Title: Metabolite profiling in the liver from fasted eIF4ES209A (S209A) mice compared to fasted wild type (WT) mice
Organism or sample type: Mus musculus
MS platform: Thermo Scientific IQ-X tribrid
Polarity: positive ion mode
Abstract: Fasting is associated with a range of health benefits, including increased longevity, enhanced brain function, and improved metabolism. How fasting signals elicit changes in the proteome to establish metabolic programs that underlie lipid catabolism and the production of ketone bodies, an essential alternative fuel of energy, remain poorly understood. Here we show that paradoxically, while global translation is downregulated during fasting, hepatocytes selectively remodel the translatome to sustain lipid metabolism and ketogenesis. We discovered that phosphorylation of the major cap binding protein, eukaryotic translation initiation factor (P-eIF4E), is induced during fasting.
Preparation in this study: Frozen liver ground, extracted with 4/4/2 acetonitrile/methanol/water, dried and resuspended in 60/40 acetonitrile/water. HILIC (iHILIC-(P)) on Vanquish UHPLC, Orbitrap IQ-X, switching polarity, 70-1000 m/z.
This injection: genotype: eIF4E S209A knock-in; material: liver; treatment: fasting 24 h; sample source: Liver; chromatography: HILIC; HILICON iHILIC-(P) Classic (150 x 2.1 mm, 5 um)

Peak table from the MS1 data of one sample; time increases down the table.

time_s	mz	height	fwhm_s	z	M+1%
127	131.118	4.9e4	21	-	-
128	187.108	4.2e5	6	-	-
128	387.202	4.0e5	7	-	-
128	251.103	3.7e5	7	-	-
128	90.055	3.3e5	6	-	-
128	216.123	2.8e5	6	-	-
128	549.321	2.8e5	7	-	-
128	281.107	2.6e5	6	-	-
128	231.123	2.4e5	7	-	-
128	132.102	2.4e5	9	-	-
128	432.384	2.3e5	7	1	30
128	353.220	2.1e5	9	-	-
128	428.302	2.1e5	4	-	-
128	198.113	2.0e5	6	-	-
128	196.064	1.9e5	6	-	-
128	275.106	1.7e5	9	-	-
128	568.289	1.6e5	4	-	-
128	100.076	1.6e5	17	-	-
128	215.139	1.5e5	6	-	-
128	383.328	1.5e5	6	-	-
128	528.257	1.5e5	10	-	-
128	261.145	1.4e5	9	-	-
128	213.113	1.4e5	9	-	-
128	219.113	1.3e5	4	-	-
128	231.134	1.3e5	6	-	-
128	588.367	1.3e5	6	-	-
128	223.108	1.2e5	4	-	-
128	532.295	1.2e5	9	-	-
128	340.249	1.0e5	6	-	-
128	245.150	1.0e5	7	-	-
128	142.026	9.7e4	13	-	-
128	264.143	9.3e4	12	-	-
128	244.154	8.5e4	9	-	-
128	552.329	8.2e4	7	-	-
128	225.135	8.2e4	10	-	-
128	296.136	7.9e4	6	-	-
128	531.311	7.6e4	10	-	-
128	147.055	7.3e4	21	-	-
128	433.332	7.1e4	12	-	-
128	141.091	6.3e4	10	-	-
128	227.139	5.8e4	9	-	-
130	253.118	5.6e5	9	1	13
130	384.275	5.5e5	6	1	24
130	365.193	4.9e5	6	-	-
130	257.157	3.4e5	6	-	-
130	326.127	3.0e5	6	-	-
130	380.257	2.9e5	6	-	-
130	247.108	2.8e5	4	-	-
130	144.066	2.8e5	4	-	-
130	327.101	2.5e5	7	-	-
130	302.233	2.4e5	4	-	-
130	281.150	2.2e5	6	-	-
130	308.091	2.0e5	9	-	-
130	205.064	1.9e5	4	-	-
130	600.375	1.9e5	6	-	-
130	202.144	1.8e5	6	-	-
130	210.080	1.7e5	6	-	-
130	408.224	1.7e5	6	-	-
130	265.118	1.5e5	7	-	-
130	514.284	1.5e5	7	-	-
130	602.390	1.4e5	6	-	-
130	172.097	1.3e5	9	-	-
130	583.282	1.2e5	4	-	-
130	259.173	1.2e5	4	-	-
130	326.208	1.2e5	7	-	-
130	242.139	9.6e4	6	-	-
130	162.076	9.4e4	13	-	-
130	130.050	9.0e4	9	-	-
130	286.176	8.1e4	7	-	-
130	462.268	7.9e4	13	-	-
130	146.081	7.5e4	17	-	-
130	481.281	5.9e4	13	-	-
130	246.134	5.0e4	15	-	-
130	434.276	4.9e4	14	-	-
131	112.051	4.4e5	11	-	-
131	170.118	3.8e5	6	-	-
131	360.275	3.5e5	6	-	-
131	531.408	2.9e5	19	-	-
131	214.108	2.7e5	7	-	-
131	206.139	2.5e5	12	-	-
131	358.259	2.0e5	7	-	-
131	361.276	1.4e5	7	-	-
131	188.128	1.4e5	6	-	-
131	125.090	1.0e5	12	-	-
131	248.164	8.3e4	9	-	-
131	232.154	8.3e4	6	-	-
131	778.538	7.4e4	18	-	-
131	300.217	5.7e4	6	-	-
131	770.568	5.7e4	12	-	-
131	450.271	4.2e4	10	-	-
133	188.092	3.8e5	11	-	-
133	480.309	3.8e5	6	-	-
133	526.293	3.2e5	4	-	-
133	570.304	2.1e5	6	1	33
133	740.522	2.0e5	9	-	-
133	502.294	1.9e5	6	-	-
133	578.318	1.8e5	6	-	-
133	790.538	1.6e5	7	1	69
133	792.553	1.2e5	16	-	-
133	577.282	1.1e5	9	1	52
133	744.555	9.8e4	16	-	-
133	716.523	9.0e4	6	-	-
133	400.270	8.8e4	6	-	-
133	204.123	8.5e4	15	-	-
133	762.589	7.2e4	15	-	-
133	272.168	6.6e4	5	-	-
133	572.343	6.1e4	8	-	-
133	129.066	5.8e4	22	-	-
133	193.002	5.4e4	22	-	-
133	733.557	5.2e4	15	-	-
133	820.585	4.7e4	6	-	-
134	256.075	3.0e5	21	-	-
134	183.113	8.8e4	14	-	-
134	168.113	8.5e4	20	-	-
134	98.060	6.0e4	11	-	-
134	234.134	5.5e4	8	-	-
134	126.066	4.4e4	20	-	-
136	122.081	2.9e5	14	-	-
136	125.071	2.8e5	12	-	-
136	121.966	2.6e5	27	-	-
136	118.086	1.4e5	11	-	-
136	286.202	9.1e4	24	-	-
136	138.066	6.8e4	98	-	-
136	110.071	6.0e4	21	-	-
136	828.552	6.0e4	29	-	-
136	320.128	5.7e4	8	-	-
136	214.100	5.5e4	21	-	-
136	212.107	5.1e4	9	-	-
136	212.083	4.9e4	17	-	-
136	112.076	4.6e4	9	-	-
136	105.074	3.8e4	14	-	-
136	186.129	3.7e4	11	-	-
136	546.327	3.6e4	9	-	-
137	123.964	1.1e5	29	-	-
137	208.128	4.4e4	9	-	-
137	149.023	3.7e4	12	-	-
137	179.064	3.6e4	11	-	-
140	102.055	2.2e5	11	-	-
142	113.071	5.4e4	24	-	-
144	613.283	2.9e5	17	1	34
144	322.848	1.6e5	23	-	-
144	134.060	1.6e5	8	-	-
144	210.899	8.1e4	35	-	-
145	274.202	4.5e5	26	1	14
145	231.073	3.7e5	11	-	-
145	156.040	3.1e5	11	-	-
145	103.956	1.9e5	39	-	-
145	202.180	1.7e5	49	-	-
145	123.068	1.6e5	9	-	-
145	326.844	1.4e5	11	-	-
145	234.918	1.1e5	30	-	-
145	78.034	8.9e4	9	-	-
145	105.954	8.0e4	38	-	-
145	191.103	7.3e4	11	-	-
145	444.349	6.3e4	12	-	-
145	592.333	6.1e4	12	-	-
145	330.228	4.4e4	11	-	-
147	604.327	4.1e5	17	-	-
147	324.846	2.8e5	21	-	-
147	462.395	1.2e5	12	-	-
147	145.986	1.1e5	39	-	-
147	84.044	9.1e4	17	-	-
147	442.369	5.2e4	11	-	-
148	509.185	4.7e5	14	1	20
148	96.044	3.3e5	9	-	-
148	79.042	1.8e5	11	-	-
148	332.244	1.8e5	14	1	24
148	122.697	1.7e5	9	-	-
148	123.415	1.5e5	11	-	-
148	251.103	1.2e5	8	-	-
148	119.061	9.3e4	11	-	-
148	106.029	9.0e4	8	-	-
148	162.059	6.9e4	9	-	-
148	74.525	6.6e4	14	-	-
148	549.321	6.5e4	12	-	-
148	286.176	6.2e4	31	-	-
148	413.779	6.1e4	12	-	-
148	253.127	4.4e4	8	-	-
150	97.040	1.6e5	9	-	-
150	123.044	1.2e5	11	-	-
150	214.253	4.2e4	20	-	-
150	177.087	3.7e4	12	-	-
151	304.158	4.1e5	14	-	-
151	605.330	1.3e5	21	-	-
151	298.077	9.2e4	15	-	-
151	351.177	9.2e4	20	-	-
151	123.035	8.1e4	14	-	-
151	109.076	5.6e4	12	-	-
151	192.889	4.4e4	24	-	-
153	150.058	3.1e5	11	-	-
153	249.116	6.0e4	14	-	-
153	518.323	4.6e4	21	-	-
153	74.524	4.2e4	18	-	-
154	121.040	3.9e5	11	-	-
154	154.086	3.0e5	11	-	-
154	86.060	2.5e5	14	-	-
154	136.039	9.5e4	6	-	-
154	154.063	5.3e4	8	-	-
154	236.917	3.8e4	12	-	-
156	177.066	5.7e4	8	-	-
